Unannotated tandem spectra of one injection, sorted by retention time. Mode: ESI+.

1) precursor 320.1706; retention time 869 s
232.872   35
202.898   100
200.115   29
156.888   31
152.902   48
143.052   57
140.960   97
137.979   83
112.969   44
100.047   80

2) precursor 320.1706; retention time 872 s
278.061   25
264.097   44
256.814   28
202.905   34
169.088   22
130.873   22
127.965   34
125.059   69
107.090   31
100.048   100

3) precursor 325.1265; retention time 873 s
287.907   7
247.044   15
220.905   16
213.912   12
202.896   24
179.008   9
178.950   100
166.888   11
160.910   15
160.108   56

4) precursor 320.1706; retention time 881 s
272.803   14
232.949   25
202.918   39
182.906   26
144.916   30
131.076   17
126.979   27
122.938   24
109.033   28
100.048   100

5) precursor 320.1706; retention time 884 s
238.057   22
220.914   19
214.859   31
211.886   29
202.913   51
198.931   50
184.899   18
146.934   18
125.054   18
100.048   100

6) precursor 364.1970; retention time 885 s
232.871   15
177.056   32
176.986   13
156.053   14
152.904   13
139.004   15
138.103   13
136.065   10
118.896   18
116.146   100

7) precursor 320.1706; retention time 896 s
232.874   27
202.903   33
180.912   27
172.928   20
162.897   27
140.961   25
127.039   19
119.086   17
103.016   25
100.048   100

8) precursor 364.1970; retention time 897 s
308.320   100
242.121   9
232.865   16
214.859   22
209.870   7
208.223   5
190.979   6
169.898   9
160.905   27
152.907   17

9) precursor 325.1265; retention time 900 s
227.865   17
220.911   15
214.902   20
214.857   23
202.910   100
157.881   35
135.929   15
122.936   26
118.086   32
111.040   39

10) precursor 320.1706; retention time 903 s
202.910   50
181.055   28
158.881   42
156.886   21
125.078   30
125.047   63
119.082   24
106.949   31
105.068   46
100.046   100

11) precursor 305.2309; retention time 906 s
242.136   13
220.923   25
203.033   40
198.928   28
196.127   52
188.070   74
161.055   100
126.129   21
118.084   61
103.054   49

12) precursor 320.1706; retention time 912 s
220.783   16
202.897   15
187.929   18
184.894   14
161.865   10
149.062   18
132.964   12
109.075   7
105.070   29
100.045   100

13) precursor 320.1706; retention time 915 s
283.847   6
224.991   9
197.851   15
159.897   12
149.134   3
144.933   6
126.066   4
114.927   5
109.102   21
100.049   100

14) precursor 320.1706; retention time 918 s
220.915   13
218.940   29
214.859   34
202.902   48
136.885   33
136.065   13
122.940   34
117.010   38
116.929   28
100.044   100

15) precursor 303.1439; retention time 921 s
217.045   98
196.919   22
183.093   24
178.898   52
149.090   66
146.934   35
143.013   100
129.073   29
128.993   29
121.107   23

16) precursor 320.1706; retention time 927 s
202.915   12
161.895   14
128.870   12
125.062   15
124.936   15
122.954   9
120.952   9
113.061   32
110.092   16
100.047   100

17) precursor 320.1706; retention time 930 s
202.910   17
184.903   5
179.083   8
160.960   5
158.915   2
145.023   6
125.065   4
117.075   4
105.011   11
100.048   100

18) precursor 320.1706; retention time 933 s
216.863   10
212.835   17
202.908   25
184.914   8
183.045   12
157.053   11
144.916   15
125.060   23
101.040   21
100.044   100

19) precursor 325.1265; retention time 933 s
267.116   43
233.868   28
200.926   100
184.924   29
169.013   26
138.946   24
128.874   24
123.082   66
121.062   24
111.950   37

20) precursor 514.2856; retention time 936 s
475.469   8
389.144   24
341.983   51
320.915   9
282.774   31
281.832   32
275.790   100
173.165   9
140.110   11
140.065   32

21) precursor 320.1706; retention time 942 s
203.255   19
202.911   26
188.903   10
141.886   26
126.951   10
125.055   17
112.979   21
103.010   33
101.038   29
100.047   100

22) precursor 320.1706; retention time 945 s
218.033   31
217.051   22
181.102   27
173.095   97
167.083   51
160.961   26
146.931   31
140.948   24
131.081   36
100.047   100

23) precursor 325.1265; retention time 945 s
262.868   27
202.910   100
200.924   34
173.005   32
170.857   43
169.102   16
156.865   13
152.954   45
147.076   29
136.926   27

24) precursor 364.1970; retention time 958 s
287.775   41
266.882   45
246.185   49
232.872   93
218.026   52
198.937   100
188.937   39
135.008   30
122.986   38
103.060   52

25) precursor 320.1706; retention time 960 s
202.902   45
184.891   32
182.925   36
154.915   36
144.954   35
125.057   41
114.946   52
107.066   42
101.050   46
100.046   100

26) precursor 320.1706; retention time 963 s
256.843   17
202.906   100
184.891   18
171.020   26
164.084   31
155.975   26
140.947   20
125.058   53
107.085   43
100.050   60

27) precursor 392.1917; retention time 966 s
314.876   36
286.787   23
252.833   32
232.863   23
204.138   27
137.878   40
119.043   42
108.043   25
101.923   21
100.049   100

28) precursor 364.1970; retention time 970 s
307.149   52
276.954   33
267.157   38
232.870   99
208.986   35
200.834   38
183.039   100
156.885   34
151.889   50
115.070   47

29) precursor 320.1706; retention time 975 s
286.785   8
271.840   22
244.868   14
220.907   100
191.921   14
176.931   31
164.961   30
144.916   54
136.935   11
100.046   52

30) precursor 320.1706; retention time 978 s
256.807   8
255.908   10
191.837   8
172.984   39
169.942   7
158.955   28
128.934   14
124.985   16
116.941   36
100.049   100

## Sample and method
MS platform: 6530 QTOF
Run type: blank
Study: sildenafil 5 species in vitro 4 hours data.
Repository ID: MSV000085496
